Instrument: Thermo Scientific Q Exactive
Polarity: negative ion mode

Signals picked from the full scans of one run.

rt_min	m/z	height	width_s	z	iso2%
1.06	161.936	2.8e5	5	1	-
1.06	162.934	6.5e4	4	-	-
1.06	156.945	5.7e4	4	-	-
1.07	142.925	1.7e5	5	-	-
1.07	114.934	1.3e5	9	-	-
1.07	118.927	7.2e4	5	-	-
1.07	134.895	5.0e4	4	-	-
1.07	203.946	3.6e4	2	-	-
1.08	143.916	2.4e5	4	-	-
1.08	654.302	2.0e5	5	1	-
1.08	124.984	4.9e4	4	-	-
1.08	168.013	4.8e4	4	-	-
1.08	100.926	4.6e4	4	-	-
1.08	101.981	3.3e4	2	-	-
1.09	626.270	1.8e5	5	-	-
1.09	204.942	8.6e4	4	-	-
1.10	668.281	6.3e4	4	-	-
1.10	115.921	5.5e4	6	-	-
1.11	117.929	3.2e5	7	-	-
1.11	598.130	2.5e5	3	-	-
1.11	672.149	1.9e5	2	-	-
1.11	746.168	1.0e5	2	-	-
1.11	464.303	1.0e5	2	-	-
1.12	443.248	2.4e5	8	-	-
1.12	443.319	2.2e5	7	-	-
1.12	241.063	2.0e5	7	-	-
1.12	865.501	1.9e5	5	1	-
1.12	226.025	9.9e4	5	-	-
1.13	484.305	2.6e5	5	1	-
1.13	607.094	2.2e5	5	-	-
1.13	671.107	2.2e5	3	-	-
1.13	418.050	2.0e5	3	-	-
1.13	357.014	1.8e5	7	-	-
1.13	655.421	1.8e5	6	1	-
1.13	483.222	1.7e5	3	-	-
1.13	722.599	1.7e5	6	-	-
1.13	507.084	1.5e5	5	-	-
1.13	534.302	1.5e5	4	-	-
1.13	484.213	1.3e5	3	-	-
1.13	236.096	9.7e4	5	-	-
1.13	613.112	8.4e4	3	-	-
1.13	283.155	7.2e4	4	-	-
1.13	391.197	6.8e4	4	-	-
1.14	455.191	3.2e5	3	-	-
1.14	456.182	2.5e5	3	-	-
1.14	167.020	1.9e5	19	-	-
1.14	412.192	1.9e5	2	-	-
1.14	404.301	1.6e5	5	-	-
1.14	433.140	1.2e5	3	-	-
1.14	283.111	1.1e5	3	-	-
1.14	595.155	1.0e5	5	-	-
1.14	100.737	9.9e4	5	-	-
1.14	463.095	8.8e4	3	-	-
1.14	307.140	4.7e4	4	-	-
1.15	293.179	2.5e5	3	-	-
1.15	236.971	2.3e5	5	-	-
1.15	581.049	1.7e5	4	-	-
1.15	467.244	1.5e5	6	-	-
1.15	275.150	1.4e5	4	-	-
1.15	226.007	1.4e5	3	-	-
1.15	242.060	1.3e5	6	-	-
1.15	92.022	1.1e5	5	-	-
1.15	489.343	1.0e5	3	-	-
1.15	445.085	9.8e4	4	-	-
1.16	427.287	3.3e5	7	1	-
1.16	436.272	3.1e5	7	-	-
1.16	672.138	2.2e5	2	-	-
1.16	451.306	2.2e5	7	-	-
1.16	507.030	2.1e5	6	-	-
1.16	685.543	1.7e5	7	-	-
1.16	869.609	1.5e5	3	-	-
1.16	373.100	1.3e5	4	-	-
1.16	461.312	1.2e5	5	-	-
1.16	669.175	1.2e5	3	-	-
1.16	441.303	1.1e5	5	-	-
1.16	196.011	8.2e4	5	-	-
1.17	413.272	3.0e5	6	-	-
1.17	343.171	3.0e5	8	-	-
1.17	433.012	2.6e5	5	-	-
1.17	866.591	2.3e5	5	1	-
1.17	372.275	1.8e5	5	-	-
1.17	543.082	1.6e5	4	-	-
1.17	479.070	1.4e5	3	-	-
1.17	713.574	1.3e5	5	-	-
1.17	91.957	1.2e5	5	-	-
1.17	479.338	9.4e4	7	-	-
1.17	426.291	9.4e4	5	-	-
1.17	379.197	9.2e4	5	-	-
1.17	353.200	8.3e4	3	-	-
1.17	410.221	8.0e4	4	-	-
1.18	74.990	2.2e5	7	-	-
1.18	375.025	2.1e5	6	-	-
1.18	299.081	1.7e5	5	-	-
1.18	762.507	1.5e5	2	-	-
1.18	431.032	1.4e5	5	-	-
1.18	282.995	1.1e5	4	-	-
1.18	317.072	1.0e5	5	-	-
1.18	300.030	1.0e5	4	-	-
1.19	205.160	2.6e5	7	-	-
1.19	339.327	2.1e5	4	-	-
